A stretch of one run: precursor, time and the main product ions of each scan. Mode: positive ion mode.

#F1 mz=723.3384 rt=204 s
mass: 79.053; rel: 6
mass: 152.950; rel: 6
mass: 302.071; rel: 8
mass: 315.050; rel: 13
mass: 317.061; rel: 7
mass: 330.074; rel: 61
mass: 331.074; rel: 11
mass: 343.235; rel: 6
mass: 345.101; rel: 100
mass: 345.237; rel: 6
mass: 346.063; rel: 7
mass: 346.110; rel: 25
mass: 348.255; rel: 6
mass: 349.167; rel: 49
mass: 360.084; rel: 19
mass: 375.109; rel: 90
mass: 376.115; rel: 14
mass: 402.234; rel: 10

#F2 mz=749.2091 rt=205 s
mass: 271.062; rel: 1
mass: 289.071; rel: 4
mass: 299.053; rel: 2
mass: 314.044; rel: 4
mass: 315.050; rel: 2
mass: 317.065; rel: 3
mass: 345.062; rel: 19
mass: 346.066; rel: 3
mass: 359.077; rel: 5
mass: 360.085; rel: 16
mass: 361.089; rel: 2
mass: 375.109; rel: 100
mass: 376.113; rel: 15

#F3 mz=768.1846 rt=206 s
mass: 164.047; rel: 5
mass: 329.064; rel: 5
mass: 345.063; rel: 21
mass: 346.070; rel: 14
mass: 359.078; rel: 12
mass: 360.092; rel: 24
mass: 367.123; rel: 14
mass: 375.109; rel: 100
mass: 376.055; rel: 7
mass: 376.115; rel: 34
mass: 390.241; rel: 7
mass: 393.193; rel: 9
mass: 397.094; rel: 8
mass: 401.232; rel: 7
mass: 435.211; rel: 5
mass: 437.041; rel: 9
mass: 449.078; rel: 12
mass: 467.087; rel: 39

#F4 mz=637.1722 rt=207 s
mass: 129.033; rel: 1
mass: 263.071; rel: 99
mass: 264.075; rel: 15
mass: 289.074; rel: 2
mass: 299.055; rel: 3
mass: 314.042; rel: 4
mass: 314.082; rel: 1
mass: 315.050; rel: 2
mass: 316.059; rel: 1
mass: 317.068; rel: 4
mass: 345.061; rel: 21
mass: 346.065; rel: 4
mass: 359.077; rel: 6
mass: 360.085; rel: 16
mass: 361.084; rel: 4
mass: 375.109; rel: 100
mass: 376.113; rel: 13
mass: 377.119; rel: 1

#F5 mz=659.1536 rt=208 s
mass: 106.994; rel: 11
mass: 119.084; rel: 5
mass: 139.115; rel: 6
mass: 177.128; rel: 7
mass: 204.136; rel: 5
mass: 263.020; rel: 5
mass: 263.068; rel: 40
mass: 263.123; rel: 5
mass: 264.079; rel: 16
mass: 285.053; rel: 36
mass: 303.063; rel: 12
mass: 397.094; rel: 100
mass: 397.168; rel: 11
mass: 398.091; rel: 11
mass: 398.128; rel: 6
mass: 398.182; rel: 4
mass: 399.224; rel: 8
mass: 415.103; rel: 19

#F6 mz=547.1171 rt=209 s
mass: 95.932; rel: 1
mass: 194.199; rel: 1
mass: 196.093; rel: 1
mass: 241.041; rel: 1
mass: 263.075; rel: 6
mass: 284.913; rel: 1
mass: 285.054; rel: 100
mass: 286.055; rel: 14
mass: 303.062; rel: 14
mass: 304.027; rel: 1
mass: 304.068; rel: 4

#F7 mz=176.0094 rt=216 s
mass: 77.987; rel: 5
mass: 82.074; rel: 7
mass: 86.002; rel: 24
mass: 86.073; rel: 4
mass: 95.009; rel: 100
mass: 96.002; rel: 15
mass: 99.095; rel: 1
mass: 104.016; rel: 40
mass: 105.011; rel: 5
mass: 107.070; rel: 4
mass: 109.987; rel: 3
mass: 116.007; rel: 24
mass: 118.950; rel: 3
mass: 125.012; rel: 9
mass: 138.977; rel: 3
mass: 146.010; rel: 2
mass: 151.064; rel: 5

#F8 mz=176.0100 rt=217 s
mass: 86.004; rel: 42
mass: 86.995; rel: 13
mass: 94.960; rel: 8
mass: 95.010; rel: 100
mass: 95.999; rel: 15
mass: 96.996; rel: 6
mass: 104.015; rel: 62
mass: 116.008; rel: 23
mass: 125.012; rel: 16
mass: 127.006; rel: 5
mass: 137.006; rel: 3
mass: 156.972; rel: 3

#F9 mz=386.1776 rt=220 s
mass: 160.012; rel: 4
mass: 168.081; rel: 9
mass: 175.039; rel: 18
mass: 178.028; rel: 5
mass: 182.098; rel: 7
mass: 183.101; rel: 4
mass: 188.965; rel: 4
mass: 195.067; rel: 7
mass: 230.961; rel: 4
mass: 238.128; rel: 11
mass: 300.101; rel: 5
mass: 301.112; rel: 3
mass: 314.080; rel: 67
mass: 314.120; rel: 8
mass: 315.098; rel: 6
mass: 328.096; rel: 6
mass: 342.114; rel: 22
mass: 386.178; rel: 100

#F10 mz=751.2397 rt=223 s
mass: 153.019; rel: 20
mass: 313.074; rel: 12
mass: 365.100; rel: 10
mass: 381.144; rel: 8
mass: 623.118; rel: 31
mass: 624.117; rel: 9
mass: 625.140; rel: 6
mass: 635.126; rel: 10
mass: 665.172; rel: 11
mass: 675.167; rel: 5
mass: 676.157; rel: 5
mass: 691.185; rel: 34
mass: 692.195; rel: 7
mass: 693.214; rel: 5
mass: 695.187; rel: 7
mass: 733.231; rel: 42
mass: 734.228; rel: 16
mass: 751.245; rel: 100

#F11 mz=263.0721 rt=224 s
mass: 89.039; rel: 13
mass: 103.057; rel: 10
mass: 105.035; rel: 9
mass: 129.033; rel: 10
mass: 130.070; rel: 7
mass: 145.042; rel: 5
mass: 151.038; rel: 4
mass: 159.064; rel: 5
mass: 170.962; rel: 5
mass: 173.084; rel: 18
mass: 173.116; rel: 6
mass: 178.083; rel: 5
mass: 189.066; rel: 12
mass: 198.960; rel: 5
mass: 207.080; rel: 6
mass: 218.075; rel: 11
mass: 245.172; rel: 4
mass: 263.072; rel: 100

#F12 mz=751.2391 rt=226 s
mass: 153.021; rel: 42
mass: 285.075; rel: 10
mass: 305.082; rel: 11
mass: 325.072; rel: 11
mass: 339.086; rel: 26
mass: 351.094; rel: 10
mass: 365.104; rel: 12
mass: 367.118; rel: 13
mass: 369.132; rel: 9
mass: 393.133; rel: 12
mass: 407.149; rel: 11
mass: 433.166; rel: 8
mass: 624.131; rel: 9
mass: 665.165; rel: 13
mass: 691.182; rel: 15
mass: 733.230; rel: 69
mass: 734.241; rel: 21
mass: 751.242; rel: 100

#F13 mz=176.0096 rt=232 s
mass: 76.997; rel: 7
mass: 77.988; rel: 7
mass: 79.022; rel: 7
mass: 86.003; rel: 30
mass: 86.991; rel: 10
mass: 95.008; rel: 100
mass: 96.010; rel: 11
mass: 97.006; rel: 10
mass: 102.952; rel: 6
mass: 104.015; rel: 40
mass: 107.004; rel: 17
mass: 108.998; rel: 9
mass: 116.005; rel: 18
mass: 116.992; rel: 8
mass: 118.949; rel: 7
mass: 120.963; rel: 6
mass: 125.009; rel: 13
mass: 146.005; rel: 12

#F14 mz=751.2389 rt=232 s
mass: 153.019; rel: 27
mass: 285.073; rel: 37
mass: 301.070; rel: 17
mass: 313.073; rel: 35
mass: 323.097; rel: 12
mass: 333.082; rel: 15
mass: 355.121; rel: 12
mass: 369.139; rel: 22
mass: 381.134; rel: 24
mass: 383.115; rel: 13
mass: 431.032; rel: 12
mass: 433.163; rel: 12
mass: 647.156; rel: 14
mass: 695.171; rel: 21
mass: 733.234; rel: 37
mass: 734.237; rel: 27
mass: 735.233; rel: 12
mass: 751.242; rel: 100

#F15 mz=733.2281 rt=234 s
mass: 153.019; rel: 47
mass: 285.074; rel: 42
mass: 299.090; rel: 10
mass: 313.067; rel: 21
mass: 327.087; rel: 13
mass: 335.095; rel: 13
mass: 337.067; rel: 9
mass: 367.117; rel: 31
mass: 379.113; rel: 17
mass: 381.138; rel: 10
mass: 433.163; rel: 21
mass: 435.182; rel: 14
mass: 645.141; rel: 16
mass: 647.159; rel: 24
mass: 667.196; rel: 11
mass: 677.164; rel: 12
mass: 679.180; rel: 39
mass: 733.231; rel: 100

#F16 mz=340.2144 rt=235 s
mass: 89.036; rel: 5
mass: 129.031; rel: 8
mass: 133.025; rel: 5
mass: 141.055; rel: 11
mass: 141.970; rel: 5
mass: 155.053; rel: 3
mass: 161.021; rel: 5
mass: 165.071; rel: 3
mass: 177.848; rel: 2
mass: 178.059; rel: 4
mass: 178.077; rel: 6
mass: 183.104; rel: 4
mass: 195.006; rel: 7
mass: 263.073; rel: 100
mass: 263.135; rel: 3
mass: 263.858; rel: 2
mass: 264.068; rel: 11

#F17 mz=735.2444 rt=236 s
mass: 153.018; rel: 14
mass: 297.075; rel: 8
mass: 313.071; rel: 16
mass: 325.071; rel: 13
mass: 367.117; rel: 28
mass: 368.122; rel: 6
mass: 379.117; rel: 6
mass: 381.135; rel: 14
mass: 435.184; rel: 22
mass: 579.092; rel: 9
mass: 589.080; rel: 8
mass: 591.094; rel: 7
mass: 647.159; rel: 29
mass: 648.157; rel: 9
mass: 667.181; rel: 10
mass: 679.185; rel: 38
mass: 680.189; rel: 14
mass: 735.248; rel: 100

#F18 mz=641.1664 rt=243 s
mass: 283.058; rel: 3
mass: 284.067; rel: 7
mass: 293.044; rel: 3
mass: 294.050; rel: 2
mass: 299.050; rel: 3
mass: 300.067; rel: 1
mass: 311.053; rel: 11
mass: 312.060; rel: 13
mass: 313.067; rel: 3
mass: 315.087; rel: 8
mass: 316.091; rel: 2
mass: 327.023; rel: 1
mass: 327.087; rel: 100
mass: 328.090; rel: 14
mass: 329.103; rel: 2
mass: 641.168; rel: 12

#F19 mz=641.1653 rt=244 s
mass: 182.023; rel: 2
mass: 195.031; rel: 4
mass: 282.055; rel: 2
mass: 283.060; rel: 3
mass: 284.068; rel: 5
mass: 293.044; rel: 3
mass: 294.055; rel: 2
mass: 297.036; rel: 1
mass: 299.053; rel: 2
mass: 300.066; rel: 2
mass: 311.056; rel: 16
mass: 312.063; rel: 14
mass: 315.083; rel: 10
mass: 316.091; rel: 3
mass: 327.087; rel: 100
mass: 328.090; rel: 14
mass: 329.095; rel: 1
mass: 641.168; rel: 12

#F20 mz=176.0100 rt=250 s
mass: 79.019; rel: 9
mass: 95.011; rel: 100
mass: 95.997; rel: 32
mass: 104.014; rel: 13
mass: 108.990; rel: 10
mass: 116.003; rel: 27
mass: 126.012; rel: 11

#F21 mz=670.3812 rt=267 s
mass: 85.065; rel: 10
mass: 109.100; rel: 3
mass: 111.044; rel: 8
mass: 123.043; rel: 11
mass: 137.098; rel: 6
mass: 147.080; rel: 7
mass: 153.091; rel: 3
mass: 165.092; rel: 100
mass: 166.096; rel: 8
mass: 183.103; rel: 5
mass: 207.106; rel: 6
mass: 211.099; rel: 3
mass: 225.115; rel: 3
mass: 237.150; rel: 2
mass: 249.152; rel: 15
mass: 267.167; rel: 3
mass: 327.184; rel: 6
mass: 491.260; rel: 3

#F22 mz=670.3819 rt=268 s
mass: 85.067; rel: 4
mass: 96.056; rel: 2
mass: 109.069; rel: 3
mass: 119.089; rel: 4
mass: 123.044; rel: 4
mass: 137.097; rel: 9
mass: 147.080; rel: 11
mass: 150.138; rel: 2
mass: 161.130; rel: 3
mass: 165.056; rel: 3
mass: 165.092; rel: 100
mass: 166.096; rel: 11
mass: 183.104; rel: 14
mass: 225.111; rel: 7
mass: 249.156; rel: 9
mass: 250.153; rel: 3
mass: 305.251; rel: 3
mass: 327.182; rel: 5

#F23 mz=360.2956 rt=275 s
mass: 79.021; rel: 100
mass: 79.053; rel: 18
mass: 80.026; rel: 12
mass: 85.102; rel: 9
mass: 86.100; rel: 10
mass: 93.066; rel: 9
mass: 94.075; rel: 16
mass: 111.085; rel: 12
mass: 149.141; rel: 12
mass: 157.144; rel: 14
mass: 167.157; rel: 11
mass: 205.187; rel: 10
mass: 221.901; rel: 9
mass: 239.035; rel: 10
mass: 257.219; rel: 14
mass: 265.259; rel: 13
mass: 282.279; rel: 77
mass: 345.067; rel: 25

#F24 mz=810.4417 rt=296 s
mass: 165.090; rel: 30
mass: 296.169; rel: 100
mass: 297.171; rel: 81
mass: 338.174; rel: 21
mass: 420.229; rel: 13
mass: 459.271; rel: 27
mass: 502.276; rel: 19
mass: 504.281; rel: 20
mass: 538.281; rel: 28
mass: 546.314; rel: 23
mass: 564.299; rel: 14
mass: 588.329; rel: 17
mass: 648.359; rel: 70
mass: 649.363; rel: 21
mass: 665.325; rel: 13
mass: 750.430; rel: 68
mass: 751.432; rel: 29
mass: 810.447; rel: 74

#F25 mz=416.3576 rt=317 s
mass: 71.090; rel: 6
mass: 79.020; rel: 100
mass: 80.021; rel: 10
mass: 83.056; rel: 6
mass: 83.083; rel: 16
mass: 85.100; rel: 8
mass: 97.066; rel: 13
mass: 97.100; rel: 11
mass: 107.085; rel: 9
mass: 114.089; rel: 11
mass: 149.133; rel: 9
mass: 156.147; rel: 7
mass: 163.153; rel: 6
mass: 219.216; rel: 6
mass: 303.305; rel: 19
mass: 321.316; rel: 14
mass: 338.342; rel: 85
mass: 339.347; rel: 15

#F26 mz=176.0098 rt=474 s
mass: 77.000; rel: 7
mass: 77.990; rel: 6
mass: 86.005; rel: 25
mass: 86.995; rel: 10
mass: 95.010; rel: 100
mass: 96.004; rel: 11
mass: 97.004; rel: 3
mass: 103.989; rel: 2
mass: 104.016; rel: 43
mass: 108.014; rel: 2
mass: 109.992; rel: 2
mass: 116.008; rel: 26
mass: 117.006; rel: 2
mass: 118.950; rel: 1
mass: 118.992; rel: 1
mass: 125.012; rel: 14
mass: 137.005; rel: 1
mass: 146.008; rel: 12

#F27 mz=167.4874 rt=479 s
mass: 78.013; rel: 9
mass: 87.019; rel: 10
mass: 88.018; rel: 12
mass: 96.025; rel: 12
mass: 100.001; rel: 28
mass: 101.002; rel: 9
mass: 101.016; rel: 13
mass: 101.999; rel: 100
mass: 102.983; rel: 20
mass: 108.019; rel: 22
mass: 109.008; rel: 54
mass: 110.012; rel: 12
mass: 111.004; rel: 18
mass: 124.939; rel: 9
mass: 134.997; rel: 9
mass: 138.015; rel: 10
mass: 154.929; rel: 9
mass: 155.023; rel: 35

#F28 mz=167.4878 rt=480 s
mass: 79.019; rel: 19
mass: 87.019; rel: 29
mass: 88.964; rel: 26
mass: 91.987; rel: 29
mass: 100.002; rel: 95
mass: 100.991; rel: 16
mass: 101.979; rel: 19
mass: 102.000; rel: 60
mass: 102.970; rel: 22
mass: 108.017; rel: 46
mass: 109.005; rel: 66
mass: 110.011; rel: 16
mass: 119.930; rel: 17
mass: 138.017; rel: 100
mass: 138.989; rel: 60
mass: 140.914; rel: 17
mass: 141.004; rel: 19
mass: 155.950; rel: 26

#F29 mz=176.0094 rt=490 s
mass: 77.000; rel: 8
mass: 78.996; rel: 3
mass: 86.004; rel: 23
mass: 95.010; rel: 100
mass: 96.001; rel: 7
mass: 98.866; rel: 2
mass: 104.014; rel: 50
mass: 107.003; rel: 4
mass: 107.997; rel: 6
mass: 108.016; rel: 5
mass: 116.007; rel: 24
mass: 116.993; rel: 3
mass: 118.947; rel: 3
mass: 125.008; rel: 7
mass: 134.976; rel: 3
mass: 137.010; rel: 2
mass: 138.972; rel: 7
mass: 146.009; rel: 13

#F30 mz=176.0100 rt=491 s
mass: 74.979; rel: 7
mass: 77.005; rel: 8
mass: 85.922; rel: 6
mass: 86.005; rel: 26
mass: 86.990; rel: 14
mass: 87.999; rel: 4
mass: 95.008; rel: 100
mass: 96.006; rel: 30
mass: 97.993; rel: 8
mass: 101.011; rel: 7
mass: 104.015; rel: 28
mass: 107.002; rel: 13
mass: 107.999; rel: 6
mass: 116.008; rel: 44
mass: 117.999; rel: 6
mass: 125.010; rel: 16
mass: 146.008; rel: 12
mass: 155.015; rel: 5

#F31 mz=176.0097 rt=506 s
mass: 76.998; rel: 4
mass: 86.004; rel: 18
mass: 86.995; rel: 16
mass: 92.986; rel: 4
mass: 94.987; rel: 5
mass: 95.010; rel: 100
mass: 96.006; rel: 13
mass: 104.015; rel: 39
mass: 108.988; rel: 4
mass: 109.988; rel: 5
mass: 116.006; rel: 5
mass: 117.080; rel: 3
mass: 118.000; rel: 5
mass: 125.012; rel: 14
mass: 137.927; rel: 3
mass: 147.006; rel: 4

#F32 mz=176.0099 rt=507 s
mass: 85.988; rel: 7
mass: 86.003; rel: 17
mass: 95.010; rel: 100
mass: 95.910; rel: 3
mass: 96.007; rel: 19
mass: 97.076; rel: 3
mass: 102.096; rel: 5
mass: 104.014; rel: 19
mass: 116.008; rel: 26
mass: 125.012; rel: 11
mass: 138.971; rel: 3
mass: 146.008; rel: 7
mass: 156.982; rel: 3

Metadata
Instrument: Maxis II HD Bruker q-TOF
Study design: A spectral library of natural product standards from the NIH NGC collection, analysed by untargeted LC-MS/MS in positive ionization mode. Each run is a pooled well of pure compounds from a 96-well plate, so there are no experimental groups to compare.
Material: 2-phenylfuro[2,3-h]chromen-4-one
Run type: standard
Project: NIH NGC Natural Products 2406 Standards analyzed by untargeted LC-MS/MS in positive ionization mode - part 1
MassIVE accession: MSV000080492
